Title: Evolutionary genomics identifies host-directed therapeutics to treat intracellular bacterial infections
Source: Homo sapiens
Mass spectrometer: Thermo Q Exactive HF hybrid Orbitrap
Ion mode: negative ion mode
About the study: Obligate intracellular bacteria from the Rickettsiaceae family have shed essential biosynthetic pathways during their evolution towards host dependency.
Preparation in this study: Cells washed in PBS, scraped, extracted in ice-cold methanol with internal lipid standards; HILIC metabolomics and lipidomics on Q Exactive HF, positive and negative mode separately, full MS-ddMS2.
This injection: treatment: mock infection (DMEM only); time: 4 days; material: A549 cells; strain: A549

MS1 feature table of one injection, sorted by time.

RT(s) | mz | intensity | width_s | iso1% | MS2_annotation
180 | 331.2644 | 4.1e6 | 5 | 23 |
181 | 281.2485 | 1.1e8 | 3 | 20 |
181 | 363.2518 | 2.0e6 | 4 | 26 |
183 | 534.3029 | 1.9e6 | 2 | 28 |
186 | 931.6183 | 5.4e6 | 2 | 74 | C54H91O8S2-
186 | 465.3043 | 2.1e8 | 3 | 30 |
186 | 331.2644 | 3.4e6 | 3 | 19 |
186 | 953.5991 | 2.7e6 | 3 | 61 |
186 | 492.1092 | 1.8e6 | 2 | 25 |
187 | 547.3079 | 3.3e6 | 4 | 36 |
187 | 533.2920 | 2.2e6 | 3 | - |
187 | 319.2642 | 4.4e6 | 3 | 25 |
188 | 584.2998 | 2.1e6 | 2 | 36 |
191 | 307.2643 | 1.2e7 | 7 | - |
192 | 242.1760 | 2.3e6 | 2 | 13 | C13H24NO3-
193 | 269.2487 | 3.8e6 | 3 | 19 |
193 | 357.2801 | 2.0e6 | 3 | 21 |
194 | 308.2677 | 2.8e6 | 7 | 11 |
195 | 377.2730 | 4.1e6 | 58 | - |
197 | 472.3467 | 2.7e6 | 3 | 29 |
198 | 295.2641 | 1.8e6 | 5 | 23 |
203 | 333.2800 | 1.6e7 | 3 | 25 |
208 | 417.3224 | 2.1e6 | 3 | 27 |
209 | 718.2146 | 3.1e6 | 2 | 29 |
210 | 492.3458 | 1.4e7 | 3 | 33 |
210 | 391.2888 | 1.0e7 | 48 | 29 |
210 | 567.5362 | 7.2e6 | 2 | 44 | C36H71O4-
210 | 615.5395 | 6.6e6 | 3 | 47 |
210 | 365.2671 | 5.3e6 | 3 | 24 |
210 | 367.2439 | 3.4e6 | 3 | 20 |
210 | 468.3148 | 2.7e6 | 3 | 32 |
210 | 506.3779 | 2.2e6 | 4 | - |
210 | 447.2705 | 1.9e6 | 3 | 20 |
210 | 508.3496 | 1.9e6 | 5 | 45 |
210 | 283.2642 | 3.4e8 | 3 | 20 |
210 | 293.1758 | 4.5e6 | 4 | 18 | C17H25O4-
210 | 394.2630 | 2.9e6 | 6 | 24 |
214 | 309.2800 | 2.3e7 | 4 | 23 |
214 | 359.2958 | 2.4e6 | 3 | 28 |
217 | 765.4725 | 3.1e6 | 3 | 50 |
219 | 865.5041 | 6.2e7 | 3 | 54 |
219 | 474.3622 | 5.6e6 | 3 | 33 |
219 | 947.5071 | 1.8e6 | 3 | 59 |
221 | 791.4884 | 2.1e7 | 5 | 49 |
223 | 335.2957 | 6.2e6 | 3 | 24 |
226 | 717.4725 | 5.7e6 | 6 | 40 | PG 32:2, C38H71O10P [M-H]-
226 | 867.5197 | 2.9e6 | 3 | 57 | PG 44:11, C50H77O10P [M-H]-
226 | 383.3532 | 3.1e6 | 11 | 30 | C24H47O3-
227 | 841.5040 | 5.3e6 | 3 | 57 | PG 42:10, C48H75O10P [M-H]-
228 | 817.5041 | 2.4e7 | 3 | 52 | C46H74O10P-
228 | 843.5177 | 3.1e6 | 3 | 47 |
228 | 804.5412 | 2.0e6 | 3 | 49 | C42H79NO11P-
229 | 536.3727 | 1.9e6 | 3 | 34 | LPE 22:0, C27H56NO7P [M-H]-
230 | 767.4882 | 2.0e6 | 9 | 51 | C42H73O10P [M-H]-
230 | 746.2465 | 2.8e6 | 3 | 34 |
231 | 562.3884 | 3.1e6 | 4 | 31 |
232 | 607.4226 | 3.1e6 | 3 | 41 |
232 | 805.4889 | 6.9e6 | 4 | 45 | PI 32:2, C41H75O13P [M-H]-
232 | 743.4884 | 7.8e6 | 8 | 45 | PG 34:3, C40H73O10P [M-H]-
233 | 361.3114 | 2.1e6 | 4 | 24 |
234 | 867.5199 | 2.1e7 | 3 | 57 | PG 44:11, C50H77O10P [M-H]-
235 | 843.5197 | 1.0e7 | 3 | 56 | PG 42:9, C48H77O10P [M-H]-
236 | 855.5075 | 2.4e6 | 8 | 56 |
236 | 731.5358 | 2.0e6 | 3 | 41 |
237 | 769.5037 | 6.2e6 | 12 | 51 | PG 36:4, C42H75O10P [M-H]-
240 | 717.4727 | 2.3e6 | 3 | 40 | PG 32:2, C38H71O10P [M-H]-
240 | 793.5042 | 2.4e7 | 4 | 51 |
241 | 869.5356 | 3.0e6 | 3 | 53 | PG 44:10, C50H79O10P [M-H]-
243 | 520.3774 | 1.9e6 | 4 | 35 |
243 | 719.4880 | 1.1e7 | 4 | 48 | PG 32:1, C38H73O10P [M-H]-
243 | 1354.7847 | 7.4e6 | 3 | 70 | C65H116N3O26-
243 | 387.3269 | 3.6e6 | 3 | 31 |
245 | 819.5197 | 1.1e8 | 4 | 51 | PG 40:7, C46H77O10P [M-H]-
247 | 1151.7065 | 1.3e7 | 4 | 66 |
247 | 311.2955 | 8.2e6 | 3 | 21 |
247 | 745.5039 | 3.8e7 | 8 | 47 | PG 34:2, C40H75O10P [M-H]-
248 | 502.3940 | 2.1e6 | 3 | 29 |
250 | 845.5352 | 1.6e7 | 4 | 56 | PG 42:8, C48H79O10P [M-H]-
250 | 869.5353 | 2.8e6 | 5 | 61 |
251 | 831.5046 | 9.8e6 | 4 | 47 | PI 34:3, C43H77O13P [M-H]-
251 | 834.5876 | 2.1e6 | 4 | 54 |
252 | 881.5201 | 4.9e6 | 7 | 57 | PI 38:6, C47H79O13P [M-H]-
252 | 580.2154 | 4.3e6 | 3 | 20 |
252 | 643.4353 | 2.5e6 | 9 | - | PA 32:2, C35H65O8P [M-H]-
252 | 822.5386 | 2.2e6 | 5 | 30 |
253 | 337.3113 | 8.1e6 | 7 | 28 |
255 | 795.5196 | 8.8e6 | 10 | 50 | PG 38:5, C44H77O10P [M-H]-
255 | 907.5360 | 5.0e6 | 4 | 56 |
255 | 771.5194 | 3.8e7 | 6 | 50 |
255 | 774.2774 | 2.7e6 | 4 | 37 |
256 | 807.5042 | 1.0e7 | 4 | 46 | PI 32:1, C41H77O13P [M-H]-
257 | 363.3270 | 6.3e6 | 4 | 25 |
259 | 833.5203 | 4.7e7 | 5 | 51 | PI 34:2, C43H79O13P [M-H]-
259 | 857.5199 | 4.7e7 | 4 | 51 |
261 | 782.4989 | 2.8e6 | 4 | 55 | C42H74NO10P [M-H]-
262 | 821.5355 | 1.7e7 | 6 | 55 | PG 40:6, C46H79O10P [M-H]-
262 | 883.5357 | 6.8e7 | 5 | 51 | PI 38:5, C47H81O13P [M-H]-
262 | 732.4834 | 2.3e7 | 5 | 44 | PS 32:1, C38H72NO10P [M-H]-
262 | 463.3284 | 5.0e6 | 55 | 35 |
262 | 449.3125 | 3.4e6 | 49 | 33 |
263 | 719.4885 | 2.4e6 | 5 | 49 |
265 | 733.5512 | 2.7e7 | 3 | 45 |
265 | 797.5352 | 2.0e7 | 4 | 51 | PG 38:4, C44H79O10P [M-H]-
265 | 719.5356 | 1.7e7 | 4 | 43 | SM 32:1;O2, C37H75N2O6P [M+HCOO]-
265 | 808.5147 | 4.6e6 | 6 | 46 | PS 38:5, C44H76NO10P [M-H]-
265 | 564.4038 | 2.9e6 | 3 | 32 | LPE 24:0, C29H60NO7P [M-H]-
265 | 716.5359 | 2.5e6 | 3 | 36 |
265 | 659.5123 | 2.0e6 | 3 | 31 |
266 | 758.4988 | 2.3e7 | 6 | 45 | PS 34:2, C40H74NO10P [M-H]-
266 | 845.5198 | 4.3e6 | 4 | 47 |
267 | 754.2969 | 5.0e6 | 8 | 33 |
267 | 721.5036 | 3.7e6 | 4 | - |
267 | 745.5042 | 7.0e6 | 7 | 54 |
268 | 809.5334 | 2.1e6 | 5 | 55 |
269 | 871.5356 | 6.0e6 | 4 | 55 | PI 37:4, C46H81O13P [M-H]-
269 | 786.5315 | 2.6e6 | 14 | - | PC 32:3, C40H74NO8P [M+CH3COO]-
270 | 736.5150 | 1.5e7 | 4 | 47 | PC 28:0, C36H72NO8P [M+CH3COO]-
270 | 722.4993 | 1.0e7 | 4 | 41 | PC 28:0, C36H72NO8P [M+HCOO]-
270 | 823.5508 | 6.3e6 | 6 | 46 | PG 40:5, C46H81O10P [M-H]-
271 | 747.5198 | 4.0e7 | 4 | - | PG 34:1, C40H77O10P [M-H]-
271 | 847.5508 | 8.9e6 | 5 | 57 | PG 42:7, C48H81O10P [M-H]-
271 | 784.5145 | 4.5e6 | 19 | 42 | PS 36:3, C42H76NO10P [M-H]-
271 | 742.5519 | 1.8e6 | 4 | 44 |
271 | 759.5665 | 2.4e7 | 4 | 46 |
271 | 745.5517 | 1.5e7 | 4 | 46 | SM 34:2;O2, C39H77N2O6P [M+HCOO]-
272 | 833.5203 | 1.1e7 | 4 | 50 | PI 34:2, C43H79O13P [M-H]-
274 | 754.2971 | 3.9e6 | 4 | 33 |
274 | 843.5406 | 2.5e6 | 4 | 60 |
274 | 645.4509 | 3.8e6 | 8 | - |
274 | 910.5550 | 2.0e6 | 7 | 33 |
275 | 773.5349 | 7.9e7 | 6 | 47 | PG 36:2, C42H79O10P [M-H]-
278 | 869.5563 | 4.3e6 | 4 | 50 |
278 | 740.5480 | 8.9e6 | 4 | 41 |
278 | 812.5483 | 3.5e6 | 4 | 43 |
278 | 811.5516 | 2.5e6 | 4 | - |
278 | 810.5303 | 1.8e6 | 11 | - |
279 | 718.5040 | 2.0e6 | 4 | 41 |
281 | 762.5303 | 3.2e7 | 9 | 45 |
281 | 748.5149 | 2.1e7 | 9 | 45 |
281 | 859.5357 | 1.0e8 | 4 | 52 | PI 36:3, C45H81O13P [M-H]-
281 | 799.5508 | 2.6e7 | 4 | 53 | PG 38:3, C44H81O10P [M-H]-
282 | 909.5513 | 9.4e6 | 4 | 54 |
282 | 823.5510 | 3.3e6 | 7 | 70 | PG 40:5, C46H81O10P [M-H]-
283 | 733.5515 | 4.3e6 | 4 | 52 | SM 33:1;O2, C38H77N2O6P [M+HCOO]-
283 | 671.4669 | 2.4e6 | 10 | - |
283 | 754.2968 | 2.0e6 | 4 | 37 |
284 | 747.5669 | 7.2e6 | 4 | 47 |
284 | 838.5623 | 2.0e6 | 8 | 50 | PC 36:5, C44H78NO8P [M+CH3COO]-
284 | 802.3084 | 1.9e6 | 4 | 40 |
285 | 834.5306 | 4.9e6 | 4 | - |
286 | 775.5337 | 1.3e7 | 4 | 28 |
286 | 788.5460 | 4.0e7 | 4 | 49 | PC 32:2, C40H76NO8P [M+CH3COO]-
286 | 835.5356 | 3.4e7 | 4 | 46 |
286 | 771.5304 | 3.5e6 | 4 | 42 |
286 | 825.5644 | 2.2e6 | 4 | 46 |
287 | 608.2469 | 8.9e6 | 4 | 28 |
288 | 861.5513 | 3.9e7 | 12 | 52 | PI 36:2, C45H83O13P [M-H]-
290 | 885.5515 | 2.0e8 | 6 | 53 | PI 38:4, C47H83O13P [M-H]-
290 | 339.3266 | 6.1e6 | 4 | 24 |
290 | 221.3884 | 1.9e6 | 6 | 16 |
290 | 365.3423 | 1.9e7 | 4 | 26 |
292 | 736.4936 | 4.7e6 | 4 | 41 | PE 36:5, C41H72NO8P [M-H]-
292 | 912.5707 | 3.0e6 | 8 | - |
293 | 747.5196 | 3.6e7 | 5 | 45 |
294 | 810.5305 | 1.6e7 | 5 | 45 |
294 | 911.5671 | 6.0e6 | 8 | - | PI 40:5, C49H85O13P [M-H]-
294 | 1496.0438 | 3.2e6 | 3 | 98 |
294 | 825.5661 | 2.7e6 | 6 | - | PG 40:4, C46H83O10P [M-H]-
295 | 760.5145 | 4.6e7 | 5 | 45 | PS 34:1, C40H76NO10P [M-H]-
295 | 686.4775 | 4.7e6 | 4 | 43 |
295 | 391.3582 | 5.6e6 | 4 | 25 |
296 | 491.3596 | 5.9e6 | 24 | - |
296 | 824.5458 | 2.6e6 | 4 | - | C45H79NO10P-
298 | 845.5562 | 2.0e6 | 5 | 53 |
298 | 873.5511 | 2.7e7 | 5 | 51 | PI 37:3, C46H83O13P [M-H]-
301 | 871.5723 | 4.0e6 | 4 | 63 |
301 | 900.5704 | 2.3e6 | 7 | - |
302 | 1450.1339 | 2.1e6 | 4 | 93 |
303 | 747.5674 | 6.3e7 | 5 | 44 |
303 | 687.5425 | 5.6e6 | 4 | 44 |
303 | 1464.1519 | 4.5e6 | 4 | 99 |
303 | 761.5824 | 1.0e8 | 5 | 47 |
303 | 744.5676 | 7.5e6 | 4 | 46 |
306 | 463.3283 | 2.9e6 | 3 | - |
306 | 505.3752 | 1.4e7 | 3 | 36 |
306 | 492.3623 | 2.3e6 | 3 | - |
307 | 911.5667 | 4.6e7 | 3 | 52 | PI 40:5, C49H85O13P [M-H]-
307 | 849.5461 | 2.7e6 | 4 | - |
307 | 764.5462 | 2.7e7 | 4 | 51 | PC 30:0, C38H76NO8P [M+CH3COO]-
307 | 750.5309 | 1.8e7 | 4 | 44 | PC 30:0, C38H76NO8P [M+HCOO]-
307 | 773.5350 | 1.1e7 | 3 | - |
307 | 715.4940 | 2.3e6 | 5 | - |
307 | 861.9979 | 2.3e6 | 2 | - |
308 | 861.5513 | 7.4e8 | 3 | 52 | PI 36:2, C45H83O13P [M-H]-
308 | 801.5669 | 1.5e8 | 5 | 52 | PG 38:2, C44H83O10P [M-H]-
308 | 859.5736 | 3.5e6 | 4 | - |
308 | 889.0387 | 2.3e6 | 2 | - |
308 | 869.5578 | 2.0e6 | 2 | - |
308 | 887.5670 | 1.7e9 | 4 | 53 | PI 38:3, C47H85O13P [M-H]-
308 | 221.8924 | 1.7e7 | 4 | 18 |
